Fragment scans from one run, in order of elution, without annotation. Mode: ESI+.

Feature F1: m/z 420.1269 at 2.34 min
(228.072, 7.4%)
(243.053, 20.5%)
(258.075, 100.0%)
(259.077, 21.2%)
(265.087, 11.0%)
(279.104, 13.9%)
(280.108, 9.9%)
(311.129, 7.0%)
(342.170, 19.0%)
(420.130, 55.0%)

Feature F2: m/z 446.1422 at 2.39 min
(214.054, 4.6%)
(245.046, 5.5%)
(273.040, 30.4%)
(274.041, 3.8%)
(301.032, 25.0%)
(302.043, 7.4%)
(316.057, 64.6%)
(317.059, 10.7%)
(331.083, 100.0%)
(332.083, 10.7%)

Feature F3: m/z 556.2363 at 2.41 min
(251.070, 36.4%)
(279.065, 34.7%)
(281.081, 57.1%)
(307.063, 39.2%)
(325.071, 86.8%)
(371.076, 100.0%)
(389.086, 97.9%)
(439.176, 42.9%)
(467.169, 86.0%)
(485.180, 71.7%)

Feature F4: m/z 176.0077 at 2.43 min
(76.998, 14.9%)
(86.003, 52.8%)
(95.009, 100.0%)
(104.015, 77.7%)
(106.994, 13.0%)
(116.003, 20.2%)
(118.992, 14.4%)
(125.018, 13.1%)
(138.994, 11.1%)
(146.008, 17.1%)

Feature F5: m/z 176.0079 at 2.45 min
(77.987, 15.0%)
(86.004, 29.6%)
(86.994, 13.7%)
(95.009, 100.0%)
(96.005, 7.1%)
(104.012, 95.6%)
(105.011, 6.7%)
(109.119, 5.8%)
(116.006, 77.6%)
(125.011, 35.4%)

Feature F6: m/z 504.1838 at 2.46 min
(299.057, 10.2%)
(316.058, 10.6%)
(327.049, 35.7%)
(331.080, 20.7%)
(342.070, 37.3%)
(345.097, 10.6%)
(357.096, 100.0%)
(358.100, 13.6%)
(415.138, 90.5%)
(416.142, 15.9%)

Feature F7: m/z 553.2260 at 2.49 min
(183.079, 28.4%)
(185.056, 48.2%)
(187.036, 29.9%)
(195.082, 39.2%)
(227.069, 33.7%)
(253.090, 39.6%)
(297.070, 27.8%)
(325.072, 100.0%)
(371.081, 41.9%)
(439.174, 51.2%)

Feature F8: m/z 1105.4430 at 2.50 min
(325.070, 80.5%)
(371.074, 100.0%)
(389.087, 67.7%)
(421.165, 43.3%)
(439.175, 61.1%)
(467.170, 52.8%)
(485.183, 98.7%)
(499.195, 62.0%)
(517.206, 53.3%)
(535.217, 44.5%)

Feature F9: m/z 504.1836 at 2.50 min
(296.067, 14.3%)
(316.060, 24.0%)
(327.050, 37.4%)
(328.057, 11.1%)
(331.079, 28.0%)
(342.071, 31.8%)
(357.097, 87.6%)
(358.104, 13.4%)
(415.138, 100.0%)
(416.138, 20.1%)

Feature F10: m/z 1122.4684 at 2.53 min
(325.070, 46.1%)
(389.088, 100.0%)
(403.099, 34.2%)
(421.111, 61.1%)
(467.170, 85.2%)
(485.180, 47.3%)
(499.194, 48.3%)
(517.211, 38.9%)
(535.218, 85.2%)
(553.230, 47.9%)

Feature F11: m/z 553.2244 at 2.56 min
(235.073, 34.7%)
(279.066, 35.4%)
(281.082, 48.2%)
(325.072, 100.0%)
(371.074, 52.1%)
(375.160, 57.0%)
(411.180, 42.1%)
(421.166, 81.7%)
(439.177, 57.8%)
(467.163, 43.6%)

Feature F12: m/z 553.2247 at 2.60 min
(197.065, 41.3%)
(207.076, 39.3%)
(235.073, 42.1%)
(325.071, 69.3%)
(371.077, 62.3%)
(421.165, 63.7%)
(439.176, 100.0%)
(440.177, 42.9%)
(449.159, 50.4%)
(467.172, 77.5%)

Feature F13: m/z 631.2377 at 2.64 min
(281.081, 53.6%)
(311.133, 61.2%)
(371.078, 94.1%)
(385.092, 47.7%)
(393.168, 69.5%)
(439.175, 74.4%)
(467.173, 96.1%)
(485.185, 100.0%)
(499.196, 58.4%)
(517.214, 43.1%)

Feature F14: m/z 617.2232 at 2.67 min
(79.022, 59.5%)
(223.076, 39.0%)
(281.079, 41.8%)
(325.072, 61.7%)
(371.078, 100.0%)
(389.086, 87.5%)
(395.186, 39.0%)
(421.170, 54.7%)
(467.165, 61.6%)
(485.184, 86.6%)

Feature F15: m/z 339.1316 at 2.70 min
(253.099, 30.4%)
(279.090, 17.7%)
(281.092, 62.5%)
(282.096, 17.0%)
(308.115, 13.4%)
(309.088, 27.5%)
(311.139, 28.3%)
(324.111, 100.0%)
(325.114, 21.8%)
(339.135, 90.5%)

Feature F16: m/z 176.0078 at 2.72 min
(86.004, 43.9%)
(86.996, 26.9%)
(95.008, 100.0%)
(96.012, 7.7%)
(103.991, 4.9%)
(104.012, 44.9%)
(107.001, 13.5%)
(116.007, 41.0%)
(146.008, 8.4%)
(147.008, 5.9%)

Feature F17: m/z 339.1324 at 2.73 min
(253.097, 42.7%)
(254.080, 30.9%)
(280.097, 39.2%)
(281.096, 100.0%)
(296.107, 30.8%)
(297.107, 49.0%)
(309.083, 27.3%)
(324.112, 75.1%)
(325.098, 25.8%)
(339.133, 69.1%)

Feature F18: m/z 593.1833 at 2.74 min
(79.021, 11.0%)
(149.023, 6.0%)
(209.045, 100.0%)
(210.049, 7.2%)
(317.098, 9.3%)
(393.147, 6.2%)
(411.181, 7.7%)
(429.192, 6.7%)
(467.168, 10.2%)
(485.175, 16.9%)

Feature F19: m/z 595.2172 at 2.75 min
(79.022, 70.8%)
(267.065, 22.0%)
(315.088, 18.1%)
(317.102, 22.6%)
(411.179, 24.9%)
(429.189, 24.6%)
(449.160, 22.0%)
(467.169, 18.9%)
(485.181, 100.0%)
(486.181, 17.6%)

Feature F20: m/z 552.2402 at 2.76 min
(333.149, 28.3%)
(393.176, 22.3%)
(403.153, 20.8%)
(411.175, 19.6%)
(429.194, 45.3%)
(449.161, 32.7%)
(467.170, 61.4%)
(481.186, 91.7%)
(485.179, 100.0%)
(499.197, 20.4%)

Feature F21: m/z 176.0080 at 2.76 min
(86.002, 14.3%)
(89.078, 6.7%)
(94.950, 5.6%)
(95.008, 100.0%)
(95.126, 5.8%)
(104.014, 56.2%)
(107.003, 6.2%)
(116.005, 27.7%)
(125.013, 10.6%)
(126.017, 6.1%)

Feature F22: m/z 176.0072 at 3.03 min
(76.999, 13.9%)
(86.003, 72.9%)
(95.010, 100.0%)
(95.998, 34.6%)
(104.014, 69.6%)
(116.004, 17.2%)
(120.965, 8.7%)
(125.012, 10.7%)
(146.007, 22.0%)
(155.012, 13.5%)

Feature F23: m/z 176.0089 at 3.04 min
(86.004, 26.3%)
(94.989, 10.6%)
(95.010, 100.0%)
(104.014, 80.3%)
(106.999, 7.9%)
(116.004, 10.2%)
(116.997, 7.8%)
(125.014, 11.0%)
(138.997, 8.7%)
(146.007, 18.6%)

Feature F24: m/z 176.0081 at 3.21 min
(78.993, 6.3%)
(86.005, 23.6%)
(86.984, 5.8%)
(94.988, 8.6%)
(95.009, 100.0%)
(96.000, 9.4%)
(104.014, 46.9%)
(107.001, 7.8%)
(116.006, 33.0%)
(124.997, 11.0%)

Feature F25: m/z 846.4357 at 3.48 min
(85.028, 6.3%)
(107.087, 8.0%)
(111.047, 5.3%)
(119.086, 100.0%)
(120.092, 5.6%)
(129.055, 6.8%)
(135.080, 65.5%)
(295.123, 5.3%)
(415.213, 79.1%)
(416.224, 8.6%)

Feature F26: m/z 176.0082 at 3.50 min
(76.997, 18.8%)
(78.001, 13.8%)
(86.002, 40.2%)
(86.994, 19.1%)
(87.999, 13.1%)
(95.010, 100.0%)
(95.999, 16.2%)
(104.015, 50.7%)
(116.006, 22.5%)
(125.011, 25.7%)

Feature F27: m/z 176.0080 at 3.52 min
(76.991, 5.6%)
(86.003, 20.4%)
(86.996, 19.4%)
(95.008, 100.0%)
(104.014, 20.1%)
(105.015, 7.0%)
(116.005, 30.4%)
(125.010, 13.1%)
(137.003, 6.2%)
(146.008, 15.3%)

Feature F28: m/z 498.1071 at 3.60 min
(302.041, 40.1%)
(313.036, 59.5%)
(317.064, 41.3%)
(328.054, 31.2%)
(343.080, 69.3%)
(387.013, 30.8%)
(401.126, 57.2%)
(420.096, 74.0%)
(457.077, 31.4%)
(475.091, 100.0%)

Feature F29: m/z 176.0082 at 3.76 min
(77.988, 29.3%)
(86.005, 37.0%)
(86.991, 18.2%)
(95.009, 100.0%)
(95.996, 22.3%)
(104.014, 31.0%)
(106.998, 11.1%)
(115.998, 16.2%)
(125.011, 27.2%)
(146.007, 18.3%)

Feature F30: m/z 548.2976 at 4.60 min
(91.056, 5.1%)
(111.042, 4.0%)
(115.048, 3.1%)
(119.086, 100.0%)
(120.089, 9.1%)
(133.067, 13.6%)
(135.080, 9.3%)
(263.130, 11.8%)
(397.201, 5.1%)
(531.281, 7.4%)

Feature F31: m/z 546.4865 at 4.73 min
(109.089, 2.4%)
(119.085, 4.0%)
(131.086, 3.2%)
(137.139, 4.5%)
(147.118, 2.9%)
(163.146, 2.5%)
(407.090, 2.3%)
(528.485, 16.6%)
(529.480, 3.6%)
(546.493, 100.0%)

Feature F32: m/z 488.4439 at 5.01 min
(137.062, 100.0%)
(138.067, 9.6%)
(417.385, 27.7%)
(418.386, 5.0%)
(471.423, 3.5%)

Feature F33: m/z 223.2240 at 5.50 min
(81.069, 18.5%)
(91.051, 24.5%)
(92.058, 19.9%)
(106.053, 18.9%)
(106.074, 19.2%)
(107.083, 24.5%)
(149.132, 100.0%)
(150.132, 36.3%)
(153.956, 26.5%)
(206.198, 42.3%)

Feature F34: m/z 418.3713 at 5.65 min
(79.021, 18.3%)
(102.074, 3.6%)
(102.092, 3.2%)
(211.871, 3.2%)
(340.304, 4.2%)
(340.358, 100.0%)
(341.361, 11.7%)

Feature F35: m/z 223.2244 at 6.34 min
(91.055, 21.0%)
(94.072, 32.1%)
(96.089, 21.0%)
(107.086, 18.7%)
(108.088, 36.3%)
(121.106, 18.5%)
(123.116, 14.4%)
(149.131, 73.8%)
(150.137, 100.0%)
(206.199, 52.9%)

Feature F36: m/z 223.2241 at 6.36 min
(79.053, 15.3%)
(91.055, 35.5%)
(105.043, 49.7%)
(107.085, 33.6%)
(108.085, 20.2%)
(109.102, 21.6%)
(136.120, 26.1%)
(149.131, 29.6%)
(150.135, 100.0%)
(206.196, 18.9%)

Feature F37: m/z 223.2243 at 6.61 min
(91.054, 21.0%)
(92.059, 12.5%)
(96.086, 17.6%)
(107.086, 35.9%)
(119.061, 17.4%)
(121.101, 15.3%)
(122.106, 25.0%)
(149.131, 39.3%)
(150.137, 100.0%)
(206.200, 17.8%)

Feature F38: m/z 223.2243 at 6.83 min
(81.072, 31.2%)
(105.043, 27.1%)
(105.074, 26.4%)
(106.071, 24.0%)
(107.087, 29.5%)
(121.099, 27.3%)
(122.105, 24.1%)
(149.134, 51.7%)
(150.137, 100.0%)
(206.203, 39.1%)

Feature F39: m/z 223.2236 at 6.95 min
(80.059, 16.6%)
(91.052, 20.5%)
(91.940, 10.9%)
(92.059, 43.1%)
(94.073, 13.9%)
(108.090, 41.6%)
(121.102, 16.7%)
(149.135, 56.9%)
(150.137, 100.0%)
(206.200, 13.8%)

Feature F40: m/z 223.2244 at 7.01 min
(80.061, 12.3%)
(91.054, 14.4%)
(93.074, 11.5%)
(95.052, 16.2%)
(107.085, 25.3%)
(108.088, 16.0%)
(122.102, 13.5%)
(149.133, 14.4%)
(150.139, 100.0%)
(206.201, 23.4%)

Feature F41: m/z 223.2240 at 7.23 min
(91.053, 34.1%)
(92.058, 30.9%)
(93.070, 16.4%)
(95.049, 21.1%)
(107.084, 25.2%)
(108.089, 30.0%)
(124.125, 26.4%)
(149.132, 69.4%)
(150.137, 100.0%)
(206.197, 38.8%)

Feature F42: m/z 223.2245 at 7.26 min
(91.053, 37.7%)
(93.071, 53.1%)
(106.072, 26.0%)
(107.087, 76.2%)
(108.086, 30.9%)
(136.124, 45.8%)
(149.133, 31.3%)
(150.137, 100.0%)
(206.205, 60.7%)
(207.206, 16.2%)

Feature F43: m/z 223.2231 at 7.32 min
(81.071, 17.0%)
(94.075, 15.5%)
(107.086, 57.1%)
(108.089, 24.4%)
(110.104, 15.7%)
(123.119, 15.9%)
(149.132, 26.0%)
(150.135, 100.0%)
(206.201, 40.0%)
(223.222, 16.3%)

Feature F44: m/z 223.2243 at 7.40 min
(81.069, 18.6%)
(91.056, 32.6%)
(93.068, 26.5%)
(94.076, 24.1%)
(108.091, 17.6%)
(120.095, 17.9%)
(124.120, 44.1%)
(149.132, 46.9%)
(150.137, 100.0%)
(206.198, 59.0%)

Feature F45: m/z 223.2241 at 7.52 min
(91.053, 20.6%)
(93.069, 34.7%)
(94.073, 16.4%)
(95.086, 15.6%)
(105.040, 18.5%)
(107.084, 16.8%)
(121.099, 27.1%)
(122.104, 30.3%)
(149.134, 29.8%)
(150.135, 100.0%)

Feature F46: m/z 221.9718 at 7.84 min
(81.075, 15.1%)
(84.960, 27.7%)
(93.071, 26.1%)
(97.098, 8.9%)
(105.045, 27.9%)
(105.072, 17.7%)
(109.101, 13.9%)
(122.945, 11.6%)
(149.134, 100.0%)
(150.137, 9.7%)

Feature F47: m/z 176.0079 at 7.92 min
(77.000, 6.5%)
(77.990, 5.5%)
(86.004, 25.7%)
(86.997, 11.3%)
(95.010, 100.0%)
(95.999, 6.3%)
(104.015, 55.1%)
(107.005, 5.4%)
(116.007, 30.5%)
(125.013, 23.7%)

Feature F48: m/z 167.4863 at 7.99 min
(79.019, 15.5%)
(91.985, 18.8%)
(92.994, 15.0%)
(99.999, 14.2%)
(100.991, 31.1%)
(108.017, 100.0%)
(109.008, 24.1%)
(120.979, 26.5%)
(140.000, 31.2%)
(151.998, 18.0%)

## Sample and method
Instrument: Maxis II HD Bruker q-TOF
Sample: run type: standard; material: (6aS)-1,2,11-trimethoxy-6-methyl-5,6,6a,7-tetrahydro-4H-dibenzo[de,g]quinoline-10-ol
Study: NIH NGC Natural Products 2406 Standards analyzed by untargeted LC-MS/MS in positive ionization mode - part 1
